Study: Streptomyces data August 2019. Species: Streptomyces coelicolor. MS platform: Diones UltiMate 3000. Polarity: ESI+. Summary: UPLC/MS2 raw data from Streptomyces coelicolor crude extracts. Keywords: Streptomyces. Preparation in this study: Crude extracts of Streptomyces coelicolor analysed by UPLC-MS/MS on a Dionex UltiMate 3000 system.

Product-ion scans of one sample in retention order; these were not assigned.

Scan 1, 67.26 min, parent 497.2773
66.9047 53
161.0709 192
162.0787 115
175.0866 124
176.0581 89
177.0657 999
178.0722 58
181.1235 54
191.0813 110
255.0738 57
366.1796 76
376.2372 218
380.2660 102
392.2287 58
392.2742 74
405.3669 53
408.2647 787
423.2504 79
424.2574 56

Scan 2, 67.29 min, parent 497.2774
91.8770 91
99.9781 43
134.0603 50
148.0619 51
153.8424 47
161.0708 193
162.0785 130
175.0869 126
176.0583 121
177.0659 999
178.0736 107
191.0822 106
201.0096 49
205.0597 54
218.1450 52
268.1085 58
282.3409 48
348.8866 49
364.2415 55
376.2383 183
380.2705 105
407.2534 52
408.2652 759

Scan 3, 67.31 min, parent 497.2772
53.0812 44
91.8773 59
160.1906 54
161.0705 190
162.0787 122
175.0867 147
176.0579 81
177.0657 999
191.0810 68
234.7658 65
376.2376 168
380.2700 93
407.2529 60
408.2650 760
424.2602 90
469.8932 89
469.9550 125
470.0104 129
470.0633 88

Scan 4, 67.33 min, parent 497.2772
91.8769 45
119.0623 60
161.0708 200
162.0782 104
175.0869 80
176.0585 55
177.0658 999
178.0733 79
179.0813 70
191.0818 70
308.1375 61
350.1885 62
351.1944 80
366.1797 70
376.2373 161
380.2685 108
402.4158 52
407.2545 79
408.2651 786
424.2586 91
469.9171 129
469.9762 94
470.0311 113
470.0845 78
483.7485 62

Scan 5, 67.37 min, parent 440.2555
175.0866 46
177.0656 164
392.2317 62
406.2518 107
407.2567 999
422.2417 126
440.2542 73

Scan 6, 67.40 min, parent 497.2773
88.9300 44
98.0224 51
103.8613 44
112.8538 47
150.0563 45
161.0706 185
162.0794 125
175.0863 116
176.0585 69
177.0657 999
178.0731 65
191.0826 68
285.8560 56
329.9308 56
376.2407 133
380.2683 139
393.2406 55
408.2655 644
423.2498 62
424.2565 66

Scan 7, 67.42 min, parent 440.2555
162.0785 52
177.0656 141
350.1862 48
392.2321 57
406.2496 118
407.2569 999
422.2421 120
440.2540 57

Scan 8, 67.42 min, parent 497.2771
91.8764 40
121.9875 47
161.0710 180
162.0782 108
165.8696 44
175.0869 116
176.0582 61
177.0657 999
178.0746 56
191.0817 94
233.1292 41
348.0998 42
376.2382 136
380.2685 83
392.2306 50
392.2739 51
408.2164 66
408.2660 707
423.2491 76

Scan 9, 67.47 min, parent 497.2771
91.8762 92
133.9942 51
161.0709 105
162.0784 92
175.0855 64
176.0584 119
177.0658 999
177.9729 57
191.0816 114
193.0603 64
210.1854 54
366.1804 113
376.2380 189
380.2685 142
408.2649 706
432.4157 55

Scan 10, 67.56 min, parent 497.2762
53.9218 55
79.9338 64
161.0710 199
162.0789 179
175.0866 191
176.0581 67
177.0659 999
191.0800 79
191.9985 66
376.2412 138
380.2697 91
408.2663 703

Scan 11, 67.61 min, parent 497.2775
129.0030 56
148.8741 70
161.0707 128
162.0782 87
175.0863 126
177.0660 999
178.0734 70
191.0808 98
376.2383 127
380.2683 120
384.1913 60
408.2670 638
423.2509 94
469.8748 94
469.9384 97
469.9962 138
470.0492 102

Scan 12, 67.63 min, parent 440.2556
162.0787 41
177.0660 116
205.0607 46
392.2331 67
406.2479 117
407.2565 999
422.2434 104
440.2549 84

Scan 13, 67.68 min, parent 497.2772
115.9341 74
160.9490 86
161.0702 81
162.0785 129
175.0869 103
176.0573 75
177.0657 999
277.1566 80
376.2388 170
380.2722 93
408.2644 779
469.8782 148
469.9419 167
469.9988 203
470.0527 123

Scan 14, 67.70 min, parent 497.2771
61.8905 53
78.9095 66
79.9737 56
148.0631 74
161.0708 125
162.0785 77
177.0657 999
191.0814 78
202.0945 71
213.2711 68
214.1691 67
248.1995 71
279.1267 74
314.7158 76
376.2387 150
384.1903 88
408.2649 734
450.9381 69
469.8790 105
469.9428 137
469.9995 181
470.0560 137
482.0976 77

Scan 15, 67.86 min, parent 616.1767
91.8836 179
112.9040 64
539.8130 65
557.1611 572
616.1762 999

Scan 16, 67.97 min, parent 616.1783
53.0760 51
91.8846 133
93.9007 65
251.0375 88
290.8737 59
339.3945 66
427.1245 66
557.1624 721
616.1757 999

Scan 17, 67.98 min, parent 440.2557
162.0779 56
177.0655 74
189.0648 41
205.0599 45
207.0761 55
350.1856 47
392.2360 61
406.2460 132
407.2570 999
422.2423 164
440.2514 84

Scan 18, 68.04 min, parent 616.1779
70.0236 55
153.8885 80
161.9964 74
325.6505 63
336.9174 72
363.0431 77
420.8020 107
557.1633 674
616.1758 999

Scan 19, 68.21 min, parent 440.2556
91.8836 77
162.0782 62
177.0655 87
205.0608 54
207.0749 47
350.1864 41
380.2346 42
392.2335 44
406.2490 122
407.2562 999
422.2457 156
440.2543 72

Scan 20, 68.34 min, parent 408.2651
161.0708 363
175.0858 30
268.1062 27
376.2381 439
391.2362 23
393.2396 80
408.2647 999

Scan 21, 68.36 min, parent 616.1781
60.9654 56
91.8833 113
97.9424 50
266.1560 65
444.7617 66
532.9584 85
557.1619 651
616.1775 999

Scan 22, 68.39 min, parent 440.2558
162.0781 51
177.0658 83
205.0614 49
207.0762 82
392.2328 121
406.2473 116
407.2566 999
422.2458 170
440.2556 98

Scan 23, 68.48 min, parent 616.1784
53.9043 50
72.9376 52
91.0218 59
91.8773 118
99.9193 51
104.0563 51
202.7772 63
302.1563 54
450.2215 56
536.2119 66
557.1624 559
578.7954 61
616.1776 999

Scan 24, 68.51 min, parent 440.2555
177.0650 83
191.0812 51
205.0608 107
207.0759 52
392.2334 44
406.2465 158
407.2562 999
408.2254 41
422.2425 103
440.2572 42

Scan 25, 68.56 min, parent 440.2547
164.8732 42
175.0863 57
177.0664 94
207.0768 60
245.1089 44
281.8363 45
313.2494 44
376.2365 53
406.2502 113
407.2565 999
422.2449 169
440.2555 72

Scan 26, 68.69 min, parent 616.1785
55.9559 56
91.8833 138
104.0499 62
166.0416 66
175.1992 70
200.9142 69
218.9444 72
394.9334 64
557.1620 533
616.1763 999

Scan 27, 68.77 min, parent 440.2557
169.9916 44
175.9578 44
177.0652 77
205.0621 46
207.0764 82
366.1790 51
392.2329 69
406.2498 122
407.2569 999
422.2450 178
440.2552 115

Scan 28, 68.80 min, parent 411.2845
94.0288 43
240.1126 139
241.1167 319
252.1111 53
347.1535 45
377.7660 50
393.2726 999
411.2899 316

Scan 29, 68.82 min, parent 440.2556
162.0792 50
177.0661 94
205.0615 66
207.0765 66
315.9916 43
336.1682 57
350.1843 82
392.2316 61
406.2496 145
407.2567 999
422.2453 192
440.2539 102

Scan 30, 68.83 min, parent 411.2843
56.9585 51
214.7643 60
239.1732 61
240.1121 297
241.1164 331
252.1379 61
266.8843 56
302.1012 62
393.2282 75
393.2734 999
411.2885 357

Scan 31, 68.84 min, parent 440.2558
91.8768 78
117.0187 41
154.1793 40
162.0792 59
175.0859 57
177.0661 46
207.0769 72
392.2313 66
406.2467 82
407.2562 999
422.2424 162
440.2519 101

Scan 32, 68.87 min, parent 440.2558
162.0785 58
177.0661 88
189.0646 55
205.0600 46
252.2416 41
350.1880 55
392.2334 70
406.2472 106
407.2568 999
422.2438 156
440.2543 104

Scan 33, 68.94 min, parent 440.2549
162.0778 52
177.0654 92
191.1032 43
205.0604 45
207.0758 51
347.2316 63
392.2321 86
393.2465 43
406.2486 142
407.2568 999
422.2428 137
437.3981 48
440.2563 109

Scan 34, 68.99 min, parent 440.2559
50.9386 42
66.9404 43
91.8770 96
109.0223 45
162.0793 54
175.0869 53
177.0661 112
207.0760 93
347.2321 135
350.1859 55
366.1782 64
392.2338 63
393.7820 59
406.2474 143
407.2569 999
422.2423 151
440.2539 96

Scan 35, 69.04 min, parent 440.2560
118.9819 44
119.0177 41
175.0870 43
175.9398 43
177.0657 75
205.0607 98
207.0748 41
248.9193 43
347.2317 105
350.1877 55
390.7245 48
392.2303 48
406.2467 108
407.2573 999
422.2433 139
440.2541 67

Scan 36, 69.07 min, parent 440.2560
73.0033 42
147.8665 50
177.0652 57
183.9745 45
205.0603 57
279.7391 46
347.2321 193
350.1831 54
392.2371 46
406.2483 83
407.2568 999
422.2444 205
440.2532 129

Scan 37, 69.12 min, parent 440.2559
128.0725 44
162.0795 60
168.8807 40
175.0867 69
177.0652 106
207.0758 53
347.2324 106
376.2446 42
392.2335 60
393.0678 47
406.2482 83
407.2567 999
422.2428 161
440.2548 81

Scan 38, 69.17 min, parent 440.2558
91.8844 115
99.8739 47
117.0347 58
177.0653 105
192.8532 61
313.2485 73
347.2312 86
392.2335 106
406.2506 127
407.2573 999
422.2423 100
440.2531 103

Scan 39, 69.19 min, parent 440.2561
60.9643 44
80.0434 49
162.0788 85
175.0864 62
177.0655 102
196.0623 57
207.0753 73
277.9146 50
335.0492 48
347.2321 69
392.2330 64
406.2489 107
406.8642 53
407.2569 999
422.2440 130
440.2550 117

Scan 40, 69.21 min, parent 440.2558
56.9314 40
111.9560 56
115.9667 44
162.0786 53
177.0653 111
243.2391 48
335.2951 52
392.2309 81
406.2478 102
407.2566 999
422.2427 118
440.2570 156

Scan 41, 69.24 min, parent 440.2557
104.9462 59
162.0782 66
177.0661 137
205.0607 135
207.0762 89
245.2350 66
282.6985 80
298.3727 62
406.2497 116
407.2563 999
422.2421 265
440.2547 98

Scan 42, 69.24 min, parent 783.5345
91.8773 45
392.2690 999
452.9396 51
469.8704 51
469.9539 138
470.0259 137
470.1312 70
484.7397 52

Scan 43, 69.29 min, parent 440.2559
162.0785 80
170.0067 50
175.0869 69
177.0660 139
189.0656 61
207.0765 99
350.1862 90
351.2404 57
392.1708 58
392.2322 76
406.2473 138
407.2568 999
422.2450 104
440.2533 106

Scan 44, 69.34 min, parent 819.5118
392.2695 999
469.9077 114
469.9911 139
470.0557 60
470.1075 44

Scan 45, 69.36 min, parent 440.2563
81.0106 54
175.0866 87
177.0651 102
392.2326 105
406.2485 98
407.2568 999
418.8508 64
422.2443 132
440.2538 63

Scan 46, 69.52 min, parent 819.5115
125.8354 44
392.2689 999
392.3164 66
469.7647 55
469.8796 50
469.9604 149
470.0358 147
470.0885 81
482.8997 46
483.0145 45

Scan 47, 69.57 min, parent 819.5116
392.2693 999
447.4665 43
457.4378 46
469.8987 112
469.9864 173
470.0575 125
470.1110 71
484.7189 44

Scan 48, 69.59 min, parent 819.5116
392.2693 999
469.7240 43
469.8177 166
469.8984 128
469.9630 93
470.0161 63
475.6800 47
476.3415 59
477.5304 62
478.4452 44

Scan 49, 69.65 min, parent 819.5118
392.2690 999
469.9552 138
470.0359 123
470.0961 107
470.1502 55

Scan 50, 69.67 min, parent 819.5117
392.2691 999
469.9153 53
470.0045 186
470.0747 107
470.1317 58

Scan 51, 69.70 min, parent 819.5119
92.9985 40
194.0890 42
199.0469 44
225.8158 40
392.2695 999
469.9378 127
470.0309 251
470.0972 116
470.1486 78
